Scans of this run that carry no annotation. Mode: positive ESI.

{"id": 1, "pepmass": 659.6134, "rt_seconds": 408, "mz_array": [615.2759, 623.2393, 624.2579, 641.2363, 642.1909, 643.2183], "intensity_array": [6, 14, 7, 100, 35, 8]}

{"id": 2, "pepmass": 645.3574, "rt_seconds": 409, "mz_array": [275.0921, 292.0460, 352.1532, 540.2677, 625.2944, 626.2373, 627.2199, 628.1648, 629.2057], "intensity_array": [7, 8, 7, 9, 22, 53, 100, 36, 10]}

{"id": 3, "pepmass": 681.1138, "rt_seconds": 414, "mz_array": [264.2018, 328.0609, 335.0844, 348.1624, 374.1689, 376.2264, 377.2040, 441.1341, 457.2055, 520.1814, 530.2077, 532.2322, 533.2286, 548.2323, 549.2136, 550.2228, 551.2081, 552.1790, 574.1267, 576.1834, 627.2506, 635.1840, 636.2002, 637.2271, 638.1735, 643.1808, 661.1134, 663.2381], "intensity_array": [7, 7, 4, 7, 14, 18, 6, 6, 12, 6, 8, 33, 12, 41, 15, 100, 36, 5, 6, 10, 4, 14, 6, 22, 10, 5, 4, 14]}

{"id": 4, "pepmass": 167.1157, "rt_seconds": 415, "mz_array": [109.1476, 121.0966, 137.8290, 138.1446, 147.1087, 149.9273], "intensity_array": [32, 44, 100, 23, 77, 14]}

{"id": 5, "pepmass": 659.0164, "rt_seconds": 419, "mz_array": [613.1862, 615.2538, 623.2384, 624.2220, 639.2494, 640.2419, 641.2104, 642.1581], "intensity_array": [5, 7, 14, 8, 21, 9, 100, 38]}

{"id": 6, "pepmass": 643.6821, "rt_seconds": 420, "mz_array": [273.9916, 275.1269, 292.1417, 324.1749, 352.2209, 370.1904, 439.2463, 538.2065, 598.2291, 599.2761, 607.2566, 608.1813, 615.2210, 624.2422, 625.2158, 626.1915, 627.2031], "intensity_array": [5, 8, 11, 5, 14, 9, 6, 10, 9, 6, 5, 9, 6, 34, 100, 59, 87]}

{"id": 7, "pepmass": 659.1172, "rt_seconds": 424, "mz_array": [288.0616, 306.1142, 613.2269, 614.2596, 615.2068, 623.2383, 624.2435, 639.2480, 640.2349, 641.2324, 642.2246], "intensity_array": [6, 6, 10, 7, 5, 18, 6, 45, 24, 100, 38]}

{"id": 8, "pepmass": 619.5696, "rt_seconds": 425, "mz_array": [257.0764, 274.1213, 275.0575, 276.0760, 282.2543, 292.1326, 293.1065, 310.2136, 328.1935, 329.1944, 346.1564, 347.1624, 433.1705, 434.1847, 443.1815, 472.2011, 584.2059, 585.1365, 601.2566, 602.2214, 603.2367], "intensity_array": [5, 8, 28, 6, 7, 13, 6, 13, 100, 20, 15, 5, 36, 5, 10, 6, 25, 5, 37, 88, 18]}

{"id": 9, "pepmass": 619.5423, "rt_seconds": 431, "mz_array": [257.0499, 274.0860, 275.0923, 276.0703, 282.1617, 292.1124, 310.1371, 328.1918, 329.2360, 346.1957, 354.2722, 391.0562, 433.1873, 433.3001, 434.2134, 443.3165, 444.2004, 533.0745, 556.1794, 559.0009, 560.0435, 572.1951, 572.9636, 573.9498, 582.0851, 583.1569, 584.1782, 584.8818, 585.1302, 593.2510, 600.1261, 601.2258, 602.1954, 603.1759, 604.0460, 612.0931], "intensity_array": [9, 12, 19, 7, 6, 14, 9, 100, 19, 15, 5, 5, 36, 6, 6, 22, 14, 5, 7, 5, 5, 5, 5, 5, 5, 7, 19, 6, 13, 5, 31, 55, 96, 20, 5, 5]}

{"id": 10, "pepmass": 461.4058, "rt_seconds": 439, "mz_array": [209.2413, 292.2476, 313.1741, 314.1699, 338.2013, 356.2351, 357.1998, 426.1908, 442.2765, 443.1922, 444.1436, 445.0978], "intensity_array": [5, 4, 6, 14, 5, 100, 28, 5, 8, 17, 8, 5]}

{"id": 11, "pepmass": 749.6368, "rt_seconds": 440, "mz_array": [310.0211, 310.2640, 338.2143, 356.2567, 358.1253, 425.1887, 470.1274, 509.2892, 527.2126, 542.2565, 545.2324, 546.3312, 647.2564, 648.2927, 669.2239, 671.2776, 672.1737, 689.0768, 695.2724, 696.2819, 697.2729, 713.2897, 714.2483, 714.4144, 715.3514, 729.3058, 730.9291, 731.2846, 731.9318, 732.3173], "intensity_array": [5, 4, 17, 5, 6, 5, 5, 20, 5, 7, 21, 6, 11, 7, 5, 10, 6, 6, 89, 46, 6, 100, 33, 9, 5, 10, 4, 11, 4, 9]}

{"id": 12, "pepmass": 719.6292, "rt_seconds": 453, "mz_array": [338.1934, 425.2156, 491.2125, 509.2220, 510.2161, 527.2080, 545.2449, 546.2371, 617.2525, 641.2612, 659.2007, 665.2585, 666.2523, 683.2571, 684.2451, 685.2551, 701.3103], "intensity_array": [11, 5, 12, 8, 4, 5, 12, 4, 4, 7, 4, 41, 17, 100, 41, 7, 5]}

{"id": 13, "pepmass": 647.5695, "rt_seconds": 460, "mz_array": [188.0935, 205.0776, 209.2599, 264.2131, 265.2115, 292.2369, 293.2078, 310.2287, 311.2522, 338.2075, 339.2521, 356.1874, 379.2533, 415.2397, 425.2684, 426.2432, 443.2310, 444.2480, 461.1843, 542.2560, 543.2548], "intensity_array": [4, 5, 12, 14, 5, 13, 4, 69, 10, 83, 17, 10, 6, 4, 49, 13, 100, 18, 5, 33, 10]}

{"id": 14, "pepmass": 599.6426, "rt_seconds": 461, "mz_array": [185.0771, 272.0842, 273.1127, 282.1770, 290.0766, 310.1401, 328.2023, 441.1393, 453.2373, 494.2513, 554.1868, 557.1874, 581.2095, 582.1678, 583.1531, 584.1727], "intensity_array": [6, 7, 8, 5, 11, 15, 6, 6, 6, 12, 23, 12, 16, 100, 80, 6]}

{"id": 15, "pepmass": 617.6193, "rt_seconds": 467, "mz_array": [175.0720, 209.1584, 216.9801, 264.2507, 310.2139, 311.1942, 338.1824, 339.2105, 407.2473, 425.2523, 426.2284, 443.2523, 444.2235, 445.2205, 512.2736, 513.3016, 599.2263], "intensity_array": [7, 6, 5, 5, 23, 5, 46, 14, 5, 50, 11, 100, 15, 5, 20, 5, 12]}

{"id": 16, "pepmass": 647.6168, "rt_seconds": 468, "mz_array": [188.0571, 199.0737, 205.0955, 228.1469, 244.1697, 264.2243, 272.0203, 275.0939, 292.0344, 310.1936, 311.2723, 338.1852, 339.2287, 355.3041, 356.2010, 357.1542, 425.2281, 426.2376, 427.1709, 443.2506, 444.2766, 461.1480, 462.2071, 471.1786, 542.1951, 542.4777, 543.3056, 586.0563, 600.2477, 612.1236, 613.2147, 628.2350, 629.1920, 630.1636, 631.2025, 638.4844], "intensity_array": [8, 7, 7, 8, 5, 12, 11, 11, 10, 64, 17, 100, 14, 5, 55, 11, 46, 21, 5, 76, 36, 10, 8, 6, 30, 8, 17, 6, 5, 5, 5, 6, 33, 24, 7, 5]}

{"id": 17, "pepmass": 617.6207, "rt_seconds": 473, "mz_array": [175.0998, 209.2195, 292.0956, 310.1685, 312.0709, 338.2208, 339.1838, 356.1549, 407.2425, 425.2227, 426.2132, 443.2346, 444.2733, 512.2717, 513.2089, 599.2329], "intensity_array": [6, 5, 6, 17, 4, 61, 9, 6, 7, 56, 11, 100, 18, 12, 7, 12]}

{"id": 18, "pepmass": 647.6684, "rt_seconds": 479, "mz_array": [257.0883, 274.0621, 275.0897, 292.1797, 310.2405, 338.1987, 356.1972, 357.2029, 374.2359, 461.2481, 462.2581, 471.1867, 612.2341, 613.2574, 629.2525, 630.2694, 631.2324], "intensity_array": [7, 5, 22, 10, 4, 6, 100, 19, 11, 28, 8, 7, 10, 6, 22, 43, 15]}

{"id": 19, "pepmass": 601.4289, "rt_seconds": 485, "mz_array": [170.0076, 257.1255, 274.1016, 275.1028, 282.1526, 292.0888, 293.1327, 298.1405, 310.2377, 315.9934, 328.1160, 397.2122, 468.2698, 478.2563, 496.2318, 497.3012, 514.2159, 557.1911, 570.3083, 573.2712, 583.2358, 584.1811, 585.2001, 586.1881], "intensity_array": [4, 9, 27, 33, 4, 44, 8, 4, 14, 5, 6, 13, 13, 5, 22, 5, 13, 5, 9, 22, 100, 99, 21, 6]}

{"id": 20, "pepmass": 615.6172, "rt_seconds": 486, "mz_array": [288.0892, 306.1016, 454.1992, 571.2402, 572.2476, 597.2101, 598.1578, 599.1725], "intensity_array": [10, 11, 4, 28, 7, 100, 35, 8]}

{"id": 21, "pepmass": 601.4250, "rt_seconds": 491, "mz_array": [274.0734, 275.1014, 276.0218, 280.1166, 292.0868, 293.1160, 310.1686, 316.0984, 328.1764, 379.1761, 397.1951, 468.3197, 469.2124, 496.2124, 497.2685, 514.1678, 555.1915, 556.2157, 557.2540, 573.2768, 574.2102, 583.2235, 584.1924, 585.2180], "intensity_array": [16, 27, 4, 4, 28, 8, 16, 5, 7, 5, 7, 5, 6, 22, 6, 14, 6, 4, 9, 12, 5, 100, 71, 20]}

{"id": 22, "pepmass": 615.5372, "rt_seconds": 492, "mz_array": [288.0673, 289.0793, 306.0689, 466.2639, 571.2672, 572.2112, 597.2023, 598.1625, 599.1405], "intensity_array": [16, 5, 9, 6, 23, 9, 100, 39, 5]}

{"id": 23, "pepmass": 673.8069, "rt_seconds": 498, "mz_array": [264.1544, 283.1035, 288.9978, 299.9155, 300.1803, 301.0458, 338.1641, 356.2188, 357.2053, 374.1750, 384.1866, 443.2373, 461.2495, 462.2239, 471.2491, 475.2566, 498.2608, 499.1761, 516.2141, 517.2695, 526.0923, 544.2736, 610.1289, 612.1581, 627.2336, 629.2201, 633.9254, 638.1674, 653.6157, 654.2111, 655.2501, 656.2086, 657.2010, 664.5750], "intensity_array": [4, 4, 4, 7, 5, 4, 10, 100, 34, 5, 6, 10, 74, 14, 10, 9, 14, 11, 51, 16, 5, 5, 5, 5, 4, 8, 12, 5, 5, 11, 26, 18, 19, 4]}

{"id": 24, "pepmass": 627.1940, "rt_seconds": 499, "mz_array": [185.0424, 272.1368, 273.0895, 290.1216, 310.2092, 338.1757, 356.2017, 425.2201, 469.2040, 481.2238, 522.2394, 582.2577, 583.2780, 608.2332, 609.2145, 610.2018, 611.1825], "intensity_array": [4, 6, 8, 8, 8, 18, 9, 6, 8, 4, 6, 22, 11, 6, 18, 100, 38]}

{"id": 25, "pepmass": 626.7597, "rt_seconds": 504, "mz_array": [185.0739, 272.1148, 273.0507, 290.0802, 310.1392, 336.1871, 337.2488, 338.2183, 356.2061, 423.2148, 424.2320, 439.2357, 441.2325, 443.2493, 467.0743, 479.1967, 520.2821, 521.2139, 522.2562, 580.1945, 581.2240, 582.2520, 583.1971, 607.2476, 608.2132, 609.2212, 610.1949, 611.1204], "intensity_array": [8, 8, 11, 28, 5, 18, 5, 20, 5, 4, 5, 5, 5, 5, 6, 6, 14, 4, 14, 22, 6, 14, 6, 13, 100, 58, 78, 20]}

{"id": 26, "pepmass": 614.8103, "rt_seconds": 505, "mz_array": [273.1076, 290.0462, 291.1088, 324.2122, 429.1910, 508.2552, 568.2412, 569.2333, 571.2265, 595.2992, 596.1908, 597.1816, 598.1927], "intensity_array": [10, 15, 5, 15, 5, 6, 10, 10, 7, 10, 100, 62, 15]}

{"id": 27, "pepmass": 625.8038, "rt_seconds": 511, "mz_array": [185.0798, 272.0678, 273.0668, 275.0335, 290.0906, 292.1284, 308.1938, 336.1740, 338.1962, 423.1634, 441.2405, 467.1643, 479.1930, 494.2945, 520.2638, 522.1813, 580.2482, 581.2629, 582.2324, 607.2555, 608.2177, 609.1835, 610.1953], "intensity_array": [5, 7, 7, 4, 14, 9, 6, 16, 8, 5, 5, 8, 6, 5, 10, 8, 19, 8, 10, 18, 100, 47, 33]}

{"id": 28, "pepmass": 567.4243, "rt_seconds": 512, "mz_array": [531.0745, 532.0698, 549.0825, 550.0575, 551.0557], "intensity_array": [33, 8, 100, 36, 7]}

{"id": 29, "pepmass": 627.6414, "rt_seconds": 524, "mz_array": [185.0568, 273.0674, 290.0645, 310.2224, 338.2180, 356.2315, 425.2059, 441.2445, 469.1802, 522.2035, 523.2483, 582.2238, 583.2621, 609.2772, 610.2014, 611.1969, 612.2435], "intensity_array": [8, 8, 11, 5, 19, 7, 4, 5, 7, 9, 4, 24, 11, 13, 100, 40, 6]}

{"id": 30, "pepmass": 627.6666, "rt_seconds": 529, "mz_array": [185.0859, 272.0657, 273.0696, 290.0737, 292.0874, 310.2181, 338.2396, 356.2641, 425.2998, 443.2987, 469.2518, 481.2402, 522.2161, 523.2153, 582.2130, 583.2396, 585.2520, 609.2946, 610.2050, 611.1970, 612.2455], "intensity_array": [7, 11, 5, 11, 4, 5, 22, 8, 4, 4, 6, 5, 8, 4, 24, 9, 9, 15, 100, 62, 6]}

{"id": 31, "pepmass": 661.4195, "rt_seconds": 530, "mz_array": [243.0435, 264.1961, 278.1422, 287.0058, 289.0183, 289.9828, 306.0765, 307.1098, 310.1927, 324.0834, 325.0897, 338.1384, 339.2336, 348.1323, 356.2159, 407.1956, 425.3217, 498.2673, 499.2544, 528.1736, 540.2756, 556.1909, 574.1487, 615.2643, 616.2700, 617.1838, 625.2471, 626.1780, 627.1722, 633.2459, 634.2770, 642.1509, 643.2255, 644.2618, 645.1805], "intensity_array": [5, 6, 4, 4, 18, 6, 19, 8, 8, 24, 6, 20, 5, 5, 8, 4, 9, 16, 5, 4, 6, 9, 5, 33, 16, 4, 12, 23, 8, 72, 21, 36, 100, 42, 9]}

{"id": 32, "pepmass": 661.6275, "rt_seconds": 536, "mz_array": [267.2321, 289.0526, 295.1837, 307.1129, 312.7066, 313.1193, 314.0891, 324.1219, 338.2314, 356.2039, 374.2408, 498.1879, 499.2551, 527.9799, 556.2302, 615.2312, 626.2166, 627.2598, 633.2869, 634.1670, 642.2077, 643.2632, 644.2036, 645.2308, 652.7369, 653.1927, 653.6620, 654.1626], "intensity_array": [7, 7, 5, 7, 6, 33, 7, 7, 12, 47, 9, 4, 7, 4, 5, 4, 16, 9, 16, 6, 20, 49, 100, 18, 5, 6, 45, 15]}

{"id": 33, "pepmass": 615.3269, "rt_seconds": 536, "mz_array": [170.0148, 274.0704, 275.0184, 291.1156, 292.1261, 293.0539, 310.3036, 317.0843, 324.1589, 338.2230, 340.0528, 342.2658, 411.1590, 425.1933, 443.1480, 452.1156, 480.2359, 482.3071, 498.2257, 510.1079, 511.1988, 527.1346, 551.2784, 569.3967, 571.2507, 572.3005, 578.3347, 584.3037, 587.2433, 588.2396, 596.0785, 596.7672, 597.1351, 597.3500, 598.2129, 605.1169], "intensity_array": [9, 23, 42, 13, 50, 9, 10, 12, 10, 8, 9, 9, 16, 24, 16, 9, 17, 23, 30, 17, 20, 12, 10, 12, 17, 9, 8, 11, 18, 10, 22, 19, 100, 40, 87, 10]}

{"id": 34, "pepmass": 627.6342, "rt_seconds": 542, "mz_array": [185.1161, 209.1973, 272.0882, 273.0672, 290.1160, 310.2885, 338.2068, 339.2220, 356.2492, 522.2912, 523.2916, 582.2425, 583.2780, 609.3015, 610.2145, 611.2076, 612.1435], "intensity_array": [6, 5, 5, 5, 9, 4, 20, 5, 5, 14, 6, 21, 8, 18, 100, 33, 8]}

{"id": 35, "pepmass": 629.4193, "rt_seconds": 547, "mz_array": [209.2169, 226.2713, 274.1178, 275.0413, 292.1068, 293.1586, 310.2081, 316.1239, 338.2026, 356.2112, 425.2442, 496.2584, 524.2990, 525.2882, 542.1932, 543.2606, 585.2188, 594.2904, 601.2994, 602.3514, 611.2558, 612.2368, 613.2630, 614.2122], "intensity_array": [4, 6, 16, 37, 29, 11, 6, 6, 13, 12, 11, 16, 25, 5, 11, 5, 7, 5, 15, 5, 100, 93, 26, 5]}

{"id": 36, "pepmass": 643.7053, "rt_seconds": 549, "mz_array": [288.1122, 306.0838, 338.1944, 425.2784, 494.2772, 599.2856, 600.3146, 625.2624, 626.1962, 627.1781], "intensity_array": [13, 13, 4, 4, 7, 28, 10, 100, 42, 9]}

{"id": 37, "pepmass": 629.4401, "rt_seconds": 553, "mz_array": [257.0401, 274.1002, 275.0845, 292.0974, 316.0815, 338.2817, 356.2316, 403.0444, 425.2502, 496.2835, 524.2291, 525.1606, 542.1823, 543.0579, 583.1338, 585.2637, 601.2467, 602.2778, 611.2483, 612.2301, 613.2280, 614.3077], "intensity_array": [7, 15, 33, 34, 5, 18, 13, 4, 14, 9, 17, 5, 10, 4, 5, 5, 8, 5, 100, 88, 18, 5]}

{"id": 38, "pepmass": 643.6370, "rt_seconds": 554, "mz_array": [288.0946, 306.1142, 338.2378, 482.2744, 494.2521, 599.2567, 600.2448, 625.2343, 626.1857, 627.2499], "intensity_array": [15, 10, 5, 5, 4, 28, 10, 100, 39, 8]}

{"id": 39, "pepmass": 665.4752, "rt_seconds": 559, "mz_array": [197.0522, 328.0806, 335.0656, 360.1801, 437.2152, 443.1948, 444.1779, 504.2031, 516.2492, 517.2343, 534.2466, 535.2682, 536.1920, 548.1979, 560.1614, 561.2265, 621.2344, 637.3339, 647.1558], "intensity_array": [6, 13, 6, 16, 6, 13, 4, 10, 25, 8, 100, 32, 4, 4, 17, 5, 24, 5, 8]}

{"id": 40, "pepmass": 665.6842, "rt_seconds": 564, "mz_array": [197.0559, 328.0587, 335.0692, 360.1820, 437.2004, 443.2164, 504.2143, 516.2776, 517.2562, 534.2369, 535.2185, 536.2815, 548.1367, 560.2340, 621.2699, 622.1540, 637.1316, 647.1482], "intensity_array": [6, 8, 9, 10, 5, 10, 8, 26, 8, 100, 32, 6, 5, 15, 18, 5, 4, 8]}

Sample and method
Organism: Fungi
Mass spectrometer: amaZon X
Preparation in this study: Crude extracts of fungal strains in pure culture analysed by UPLC-ESI-MS/MS on an amaZon X ion trap.
Study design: Crude extracts of many fungal strains isolated from plant root endosphere were profiled by UPLC-ESI-MS/MS for chemotaxonomy. Each run is a different strain in pure culture.
Method: UPLC-ESI-MS/MS, amaZon X
Setting: root endosphere isolate
Material: crude extract of pure fungal culture
Dataset: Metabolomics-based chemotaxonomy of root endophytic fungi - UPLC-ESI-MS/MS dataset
